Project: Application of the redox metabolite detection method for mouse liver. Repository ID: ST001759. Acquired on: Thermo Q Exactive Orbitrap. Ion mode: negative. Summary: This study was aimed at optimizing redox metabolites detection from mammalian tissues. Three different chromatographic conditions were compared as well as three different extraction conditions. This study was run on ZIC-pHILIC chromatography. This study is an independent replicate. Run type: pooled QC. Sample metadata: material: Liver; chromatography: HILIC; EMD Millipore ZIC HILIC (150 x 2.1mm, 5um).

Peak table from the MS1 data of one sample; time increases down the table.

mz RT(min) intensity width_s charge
536.005 9.17 1.5e4 5 -
419.997 9.17 1.5e4 9 -
299.044 9.19 2.5e4 17 -
182.009 9.19 6.7e4 15 -
213.186 9.19 5.4e4 162 -
125.005 9.19 4.6e4 20 -
564.998 9.19 3.7e4 9 -
206.011 9.19 3.0e4 9 -
124.014 9.19 2.7e4 11 -
616.017 9.19 2.6e4 15 -
125.061 9.19 2.6e4 14 -
304.070 9.19 2.3e4 5 -
304.009 9.19 1.7e4 8 -
74.991 9.22 9.5e4 665 -
356.976 9.22 4.5e4 11 1
103.999 9.22 3.2e4 14 -
305.213 9.22 2.7e4 20 -
149.046 9.22 2.6e4 6 -
151.077 9.22 2.5e4 6 -
265.164 9.22 2.2e4 9 -
267.072 9.22 2.1e4 12 -
439.056 9.22 1.7e4 8 -
257.240 9.22 1.7e4 9 -
149.010 9.24 3.6e4 105 -
787.122 9.24 3.5e4 11 -
125.900 9.24 3.3e4 9 -
197.976 9.24 2.6e4 9 -
280.236 9.24 2.5e4 12 -
535.027 9.24 2.2e4 11 -
233.191 9.24 1.9e4 27 -
149.061 9.24 1.5e4 33 -
253.145 9.24 1.5e4 6 -
306.985 9.27 8.7e4 3 -
257.982 9.27 6.5e4 3 -
343.077 9.27 4.8e4 9 -
150.002 9.27 3.7e4 44 -
155.071 9.27 3.4e4 52 -
107.050 9.27 3.1e4 20 -
314.041 9.27 3.0e4 9 -
107.934 9.27 3.0e4 21 -
159.066 9.27 2.8e4 59 -
169.098 9.27 2.6e4 6 -
310.997 9.27 2.4e4 9 -
199.098 9.27 2.4e4 6 -
325.126 9.27 1.8e4 11 -
308.024 9.27 1.7e4 8 -
123.045 9.27 1.7e4 9 -
227.129 9.27 1.6e4 6 -
142.051 9.27 1.5e4 6 -
490.073 9.27 1.5e4 8 -
189.060 9.29 3.8e4 12 -
562.037 9.29 3.5e4 12 -
809.103 9.29 2.9e4 9 -
316.035 9.29 2.6e4 8 -
167.038 9.29 2.6e4 24 -
211.134 9.29 2.6e4 36 -
173.046 9.29 2.0e4 8 -
168.013 9.29 1.8e4 6 -
376.969 9.29 1.7e4 8 -
73.569 9.29 1.6e4 12 -
229.972 9.29 1.6e4 6 -
86.025 9.29 1.6e4 11 -
207.036 9.32 5.5e4 14 -
684.088 9.32 3.5e4 11 1
247.982 9.32 3.1e4 5 -
96.009 9.32 2.7e4 12 -
144.067 9.32 2.6e4 15 -
183.967 9.32 2.4e4 17 -
142.999 9.32 2.3e4 20 -
162.092 9.32 2.0e4 6 -
250.979 9.32 1.7e4 10 -
126.020 9.32 1.6e4 8 -
313.113 9.34 2.0e4 8 -
131.046 9.34 4.6e4 15 -
354.058 9.34 2.4e4 23 -
313.001 9.34 2.4e4 3 -
116.035 9.34 2.2e4 23 -
249.171 9.34 2.0e4 9 -
269.964 9.36 3.5e4 9 -
86.000 9.37 5.5e4 15 -
340.125 9.37 4.6e4 2 -
493.125 9.37 3.3e4 2 -
112.040 9.37 2.9e4 17 -
276.992 9.37 2.8e4 14 -
335.937 9.37 2.5e4 6 -
330.980 9.37 1.9e4 12 -
260.992 9.37 1.8e4 3 -
112.999 9.37 1.6e4 12 -
350.976 9.37 1.5e4 3 -
273.008 9.39 3.5e4 9 -
426.938 9.39 2.8e4 3 -
259.984 9.39 2.3e4 3 -
416.947 9.39 1.6e4 3 -
113.036 9.39 2.0e4 17 -
341.110 9.39 1.9e4 12 -
143.046 9.39 1.5e4 8 -
236.005 9.42 2.6e4 6 -
134.865 9.42 2.4e4 6 -
223.134 9.42 2.3e4 6 -
227.129 9.42 1.9e4 5 -
139.077 9.42 1.9e4 8 -
123.020 9.42 1.6e4 9 -
360.889 9.42 1.5e4 3 -
375.024 9.42 1.5e4 12 -
591.944 9.42 1.5e4 6 -
96.978 9.44 9.3e4 6 -
93.019 9.44 4.3e4 18 -
183.103 9.44 2.9e4 66 -
391.001 9.44 2.5e4 14 -
353.043 9.44 1.7e4 5 -
119.050 9.44 1.5e4 14 -
286.060 9.47 7.5e4 5 -
254.015 9.47 6.9e4 24 -
348.025 9.47 6.7e4 24 -
324.094 9.47 6.4e4 14 -
364.992 9.47 6.2e4 3 -
297.883 9.47 5.7e4 19 -
426.938 9.47 5.2e4 5 -
137.967 9.47 5.1e4 20 -
416.948 9.47 4.1e4 6 -
132.868 9.47 3.9e4 20 -
239.140 9.47 3.3e4 21 -
294.135 9.47 2.5e4 5 -
340.125 9.47 2.3e4 5 -
260.993 9.47 2.2e4 3 -
244.986 9.47 1.7e4 8 -
238.021 9.47 1.7e4 6 -
72.993 9.47 1.6e4 6 -
166.041 9.49 3.8e4 123 -
163.113 9.49 2.3e4 24 -
400.869 9.49 1.7e4 14 -
139.040 9.49 1.5e4 9 -
397.018 9.51 5.0e4 18 -
430.994 9.51 1.8e4 12 -
246.930 9.52 4.4e4 23 -
294.904 9.52 4.3e4 21 -
166.029 9.52 3.4e4 17 -
96.985 9.52 3.1e4 118 -
280.905 9.52 2.7e4 22 -
320.896 9.52 2.7e4 22 -
133.066 9.52 2.4e4 29 -
369.019 9.52 2.3e4 21 -
162.093 9.52 1.9e4 21 -
257.925 9.52 1.7e4 6 -
453.990 9.52 1.7e4 14 -
496.966 9.52 1.6e4 12 -
253.145 9.52 1.6e4 6 -
394.851 9.54 2.0e4 14 -
344.854 9.54 1.5e4 14 -
134.973 9.54 2.6e4 24 -
434.843 9.54 2.0e4 3 -
142.051 9.54 1.7e4 15 -
310.902 9.54 1.6e4 4 -
260.929 9.54 1.6e4 7 -
334.897 9.56 3.2e4 23 -
262.908 9.57 7.5e4 26 -
244.906 9.57 4.9e4 21 -
256.891 9.57 3.1e4 9 -
328.925 9.57 2.6e4 30 -
312.914 9.57 2.5e4 12 -
238.889 9.57 2.4e4 14 -
310.878 9.57 2.3e4 14 -
306.897 9.57 2.2e4 9 -
125.061 9.57 1.8e4 12 -
312.901 9.57 1.7e4 9 -
362.855 9.57 1.7e4 11 -
150.938 9.57 1.5e4 18 -
221.118 9.57 1.5e4 9 -
93.019 9.59 4.3e4 9 -
138.942 9.59 2.3e4 30 -
146.966 9.59 2.2e4 11 -
77.970 9.59 1.7e4 11 -
278.924 9.59 1.7e4 6 -
464.992 9.59 1.6e4 14 -
159.030 9.59 1.6e4 9 -
78.959 9.62 6.7e4 20 -
96.009 9.62 2.1e4 20 -
183.968 9.62 2.0e4 12 -
168.013 9.62 1.7e4 11 -
272.907 9.62 1.5e4 9 -
328.880 9.64 5.5e4 26 -
313.985 9.64 4.1e4 8 -
202.004 9.64 3.4e4 15 -
238.932 9.64 3.3e4 14 -
112.040 9.64 2.8e4 31 -
379.957 9.64 2.8e4 8 -
179.989 9.64 2.8e4 73 -
125.900 9.64 2.1e4 21 -
167.038 9.64 2.0e4 14 -
164.955 9.64 1.9e4 23 -
406.903 9.64 1.9e4 23 -
238.128 9.64 1.5e4 5 -
241.996 9.66 2.7e4 11 -
104.035 9.67 8.5e4 17 -
273.992 9.67 6.4e4 13 -
307.968 9.67 3.6e4 12 -
298.914 9.67 2.8e4 21 -
226.018 9.67 1.9e4 11 -
560.081 9.67 1.5e4 8 -
123.045 9.67 1.5e4 11 -
